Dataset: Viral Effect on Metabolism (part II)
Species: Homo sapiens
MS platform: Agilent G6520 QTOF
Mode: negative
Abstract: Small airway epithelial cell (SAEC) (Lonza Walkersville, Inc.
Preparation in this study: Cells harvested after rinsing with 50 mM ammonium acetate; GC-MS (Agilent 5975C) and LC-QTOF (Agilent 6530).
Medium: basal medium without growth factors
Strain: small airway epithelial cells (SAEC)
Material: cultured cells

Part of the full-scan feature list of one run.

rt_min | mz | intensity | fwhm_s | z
11.64 | 203.056 | 2.5e3 | 39 | -
11.64 | 345.086 | 1.8e3 | 8 | -
11.64 | 205.054 | 1.6e3 | 29 | -
11.64 | 430.972 | 1.2e3 | 60 | -
11.64 | 174.954 | 1.0e3 | 26 | -
11.66 | 489.285 | 1.9e3 | 19 | -
11.66 | 514.298 | 1.3e3 | 22 | -
11.66 | 228.104 | 1.2e3 | 33 | -
11.66 | 592.330 | 1.1e3 | 42 | -
11.66 | 334.142 | 9.9e2 | 37 | -
11.68 | 163.048 | 1.5e3 | 17 | -
11.68 | 269.038 | 1.1e3 | 12 | -
11.68 | 513.288 | 1.1e3 | 10 | -
11.69 | 313.185 | 1.8e3 | 22 | -
11.69 | 372.999 | 1.5e3 | 43 | -
11.69 | 358.167 | 1.4e3 | 48 | -
11.69 | 275.056 | 1.1e3 | 24 | -
11.69 | 129.091 | 1.0e3 | 55 | -
11.71 | 310.927 | 1.3e3 | 9 | -
11.71 | 245.048 | 1.1e3 | 12 | -
11.71 | 194.983 | 1.0e3 | 24 | -
11.71 | 412.990 | 1.0e3 | 9 | -
11.73 | 513.294 | 1.6e3 | 36 | -
11.73 | 273.042 | 1.1e3 | 17 | -
11.73 | 248.045 | 1.1e3 | 6 | -
11.73 | 232.923 | 9.3e2 | 16 | -
11.73 | 486.255 | 9.3e2 | 11 | -
11.74 | 339.039 | 1.4e3 | 35 | -
11.74 | 351.091 | 1.1e3 | 27 | -
11.76 | 473.277 | 1.5e3 | 31 | -
11.76 | 475.298 | 1.2e3 | 13 | -
11.76 | 220.888 | 1.1e3 | 9 | -
11.76 | 608.383 | 1.1e3 | 41 | -
11.78 | 201.025 | 1.8e3 | 24 | -
11.78 | 663.350 | 1.5e3 | 61 | 1
11.78 | 494.294 | 1.2e3 | 33 | -
11.79 | 194.940 | 2.6e3 | 54 | -
11.79 | 307.028 | 1.3e3 | 15 | -
11.81 | 143.107 | 2.1e3 | 224 | -
11.81 | 373.007 | 1.3e3 | 7 | -
11.81 | 178.981 | 1.1e3 | 43 | -
11.81 | 474.261 | 1.0e3 | 32 | -
11.81 | 445.233 | 9.2e2 | 8 | -
11.83 | 341.026 | 1.1e3 | 9 | -
11.83 | 418.251 | 1.0e3 | 12 | -
11.84 | 591.335 | 1.3e3 | 46 | -
11.84 | 258.984 | 1.0e3 | 4 | -
11.86 | 230.987 | 2.2e3 | 112 | -
11.86 | 211.065 | 1.4e3 | 44 | -
11.86 | 238.902 | 1.1e3 | 22 | -
11.86 | 665.336 | 1.0e3 | 32 | -
11.86 | 661.370 | 1.0e3 | 61 | -
11.86 | 502.257 | 1.0e3 | 11 | -
11.86 | 583.351 | 9.6e2 | 13 | -
11.88 | 276.943 | 1.1e3 | 34 | -
11.89 | 116.072 | 2.0e3 | 118 | -
11.89 | 305.024 | 1.7e3 | 6 | -
11.89 | 307.032 | 1.1e3 | 8 | -
11.91 | 325.022 | 1.8e3 | 16 | -
11.91 | 511.322 | 1.7e3 | 22 | -
11.91 | 275.052 | 1.0e3 | 5 | -
11.91 | 262.873 | 1.0e3 | 18 | -
11.93 | 449.285 | 1.3e3 | 12 | -
11.93 | 529.283 | 1.3e3 | 85 | -
11.93 | 463.288 | 1.1e3 | 15 | -
11.93 | 302.945 | 9.1e2 | 32 | -
11.94 | 337.233 | 1.4e3 | 12 | -
11.94 | 475.297 | 1.2e3 | 30 | -
11.94 | 391.240 | 1.1e3 | 16 | -
11.94 | 232.919 | 1.0e3 | 6 | -
11.94 | 352.942 | 9.4e2 | 14 | -
11.96 | 253.072 | 1.7e3 | 60 | -
11.96 | 289.076 | 1.6e3 | 6 | -
11.96 | 286.913 | 1.2e3 | 33 | -
11.96 | 505.266 | 9.5e2 | 22 | -
11.98 | 254.957 | 2.1e3 | 26 | -
11.98 | 327.014 | 9.7e2 | 36 | -
11.99 | 488.277 | 1.5e3 | 34 | -
11.99 | 243.074 | 1.5e3 | 36 | -
11.99 | 248.047 | 1.4e3 | 69 | -
11.99 | 304.169 | 1.4e3 | 32 | -
11.99 | 267.035 | 1.3e3 | 39 | -
11.99 | 394.973 | 1.2e3 | 52 | -
11.99 | 337.231 | 1.2e3 | 38 | -
11.99 | 276.053 | 1.0e3 | 13 | -
11.99 | 637.344 | 1.0e3 | 7 | -
11.99 | 530.298 | 9.2e2 | 28 | -
12.01 | 227.201 | 2.0e3 | 66 | -
12.01 | 330.981 | 1.5e3 | 76 | -
12.01 | 258.984 | 9.6e2 | 16 | -
12.03 | 494.297 | 1.5e3 | 22 | -
12.03 | 305.031 | 1.4e3 | 17 | -
12.03 | 165.031 | 1.3e3 | 10 | -
12.03 | 495.278 | 9.7e2 | 20 | -
12.04 | 515.291 | 2.1e3 | 96 | 1
12.04 | 262.953 | 2.1e3 | 40 | -
12.04 | 345.086 | 1.7e3 | 61 | -
12.04 | 399.143 | 1.3e3 | 11 | -
12.04 | 205.051 | 1.3e3 | 10 | -
12.04 | 337.234 | 1.2e3 | 10 | -
